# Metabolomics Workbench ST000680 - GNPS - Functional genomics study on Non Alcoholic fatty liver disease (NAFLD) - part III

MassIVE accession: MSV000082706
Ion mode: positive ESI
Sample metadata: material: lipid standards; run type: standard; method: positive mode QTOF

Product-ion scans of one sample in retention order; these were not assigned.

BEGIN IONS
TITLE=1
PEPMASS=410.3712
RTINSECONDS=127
59.0628 17
88.1098 3
132.1377 41
150.9894 8
168.9958 7
375.2903 3
393.2504 32
393.2875 5
393.3237 3
410.3739 100
END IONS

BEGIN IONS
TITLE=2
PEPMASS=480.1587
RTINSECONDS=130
207.0312 37
223.0617 61
266.9969 10
281.0511 100
297.0817 53
355.0675 32
371.0989 39
445.1215 20
463.1345 52
480.1614 14
END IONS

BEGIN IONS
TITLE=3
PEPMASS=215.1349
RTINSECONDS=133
71.9388 6
112.9235 32
113.9524 71
131.0834 13
154.9353 14
154.9806 35
173.1297 100
174.0092 30
180.0740 10
198.1329 48
END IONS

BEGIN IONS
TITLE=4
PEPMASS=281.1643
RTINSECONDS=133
121.0264 3
122.0380 6
149.0218 54
150.0257 77
150.0535 3
151.0270 100
205.0817 6
206.0854 9
207.0889 20
281.1663 32
END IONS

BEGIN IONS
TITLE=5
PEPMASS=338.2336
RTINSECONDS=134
59.0625 100
60.0656 16
60.0809 21
88.1110 5
149.0205 2
195.1187 6
279.1653 20
END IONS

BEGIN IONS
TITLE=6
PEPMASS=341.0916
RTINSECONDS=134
59.0656 3
91.0539 3
152.0569 8
158.9926 4
165.0729 8
215.0307 7
228.0992 1
229.0376 1
229.0466 3
341.0938 100
END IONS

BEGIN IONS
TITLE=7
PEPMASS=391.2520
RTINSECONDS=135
113.1320 3
121.0298 2
148.9888 4
149.0223 100
166.9988 7
167.0333 13
251.0429 3
261.1432 4
279.1184 2
279.1576 10
END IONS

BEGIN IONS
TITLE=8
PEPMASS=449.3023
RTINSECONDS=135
59.0621 100
88.1124 4
449.2982 43
END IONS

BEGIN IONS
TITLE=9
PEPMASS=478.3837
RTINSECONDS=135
59.0623 5
88.1126 100
443.2582 4
END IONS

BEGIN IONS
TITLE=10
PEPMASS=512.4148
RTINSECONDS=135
89.0595 16
133.0824 50
184.0669 45
185.0746 21
234.1295 21
327.1928 51
327.2124 41
494.3632 47
495.3972 78
512.4108 100
END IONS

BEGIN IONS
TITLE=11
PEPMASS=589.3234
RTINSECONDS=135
59.0637 13
425.3142 3
504.1489 10
589.3310 100
END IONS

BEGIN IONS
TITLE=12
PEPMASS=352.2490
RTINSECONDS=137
59.0630 4
74.0978 100
149.0195 3
279.0932 8
294.1828 3
317.1632 4
335.2106 3
335.2281 4
335.2930 12
352.2480 93
END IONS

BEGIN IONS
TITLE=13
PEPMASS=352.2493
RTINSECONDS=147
59.0629 6
74.0979 100
232.9171 4
279.0826 5
279.0959 2
291.9560 4
317.2576 3
335.2302 3
335.2919 9
352.2486 88
END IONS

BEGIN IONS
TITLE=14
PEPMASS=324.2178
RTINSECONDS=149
149.0219 43
205.0864 17
264.9464 3
279.0916 4
279.1583 34
289.1277 3
289.1728 6
307.1651 2
307.1813 3
324.2158 100
END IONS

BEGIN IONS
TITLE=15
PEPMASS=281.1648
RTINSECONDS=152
121.0278 4
122.0304 3
123.0322 3
149.0222 56
150.0252 81
151.0274 100
205.0858 4
206.0889 8
207.0903 20
281.1639 35
END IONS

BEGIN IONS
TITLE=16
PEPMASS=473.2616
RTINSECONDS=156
59.0619 14
88.1107 5
195.0601 4
292.8495 3
301.1560 7
368.9447 3
412.8941 3
413.2642 4
428.9151 3
473.2630 100
END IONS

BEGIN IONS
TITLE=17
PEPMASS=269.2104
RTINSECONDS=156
83.0833 6
121.1022 28
166.9503 100
168.1525 33
209.1541 28
251.2037 41
252.1879 10
END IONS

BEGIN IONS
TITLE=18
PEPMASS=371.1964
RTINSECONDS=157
59.0625 100
88.1078 7
101.0613 5
129.0539 16
141.1236 4
147.0608 3
268.9855 17
310.9382 9
326.9532 5
371.1986 76
END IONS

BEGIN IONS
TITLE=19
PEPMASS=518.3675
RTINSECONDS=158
159.0655 45
205.0895 3
265.2552 9
301.1581 5
381.2998 96
441.3169 56
483.3596 5
501.3148 8
501.3488 5
518.3646 100
END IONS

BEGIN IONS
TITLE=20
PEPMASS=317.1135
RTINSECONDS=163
59.0638 3
88.1118 3
98.9753 5
214.9522 3
256.9647 46
257.9623 4
282.2416 3
300.1964 4
300.2570 4
317.1159 100
END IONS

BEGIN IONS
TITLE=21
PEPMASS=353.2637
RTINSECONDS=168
74.0966 10
75.1014 3
128.9512 1
202.9172 3
210.1565 1
232.9315 2
270.1041 3
292.9748 1
336.1898 2
353.2638 100
END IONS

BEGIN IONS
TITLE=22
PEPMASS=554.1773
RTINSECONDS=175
207.0311 7
223.0627 20
266.9991 14
281.0505 17
297.0821 5
355.0696 56
371.1003 100
519.1365 5
537.1487 10
554.1765 32
END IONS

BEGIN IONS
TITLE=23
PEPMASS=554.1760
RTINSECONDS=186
207.0310 7
223.0630 23
266.9983 16
281.0514 20
297.0800 6
355.0696 63
371.1005 100
519.1384 5
537.1516 11
554.1753 36
END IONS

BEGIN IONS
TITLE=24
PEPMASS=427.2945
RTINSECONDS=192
82.9453 7
105.0273 14
149.0149 12
175.0442 39
293.2469 20
367.2880 9
368.2906 15
383.1713 14
409.2804 8
427.2905 100
END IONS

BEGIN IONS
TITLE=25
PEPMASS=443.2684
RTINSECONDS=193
309.2096 94
383.2457 14
443.2678 100
END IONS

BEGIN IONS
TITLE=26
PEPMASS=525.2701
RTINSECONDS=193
213.0072 4
367.2825 3
391.2134 15
405.2356 2
465.2498 100
525.2742 47
END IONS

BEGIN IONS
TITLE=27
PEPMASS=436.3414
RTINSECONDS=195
149.0253 69
261.0406 20
367.2737 24
377.1294 100
391.2790 42
391.2892 72
395.2568 19
401.3255 25
419.3711 19
419.3828 62
END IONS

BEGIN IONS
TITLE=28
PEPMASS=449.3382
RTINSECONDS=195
59.0629 46
104.9920 6
171.1492 1
315.2279 4
367.2801 57
370.4575 1
389.2399 3
389.2605 12
449.3346 100
END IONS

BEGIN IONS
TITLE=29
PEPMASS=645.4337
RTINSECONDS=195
301.1394 100
367.2789 12
END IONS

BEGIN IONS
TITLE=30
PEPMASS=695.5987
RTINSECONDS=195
351.1787 3
351.3071 100
579.5533 3
580.5337 97
695.5930 50
END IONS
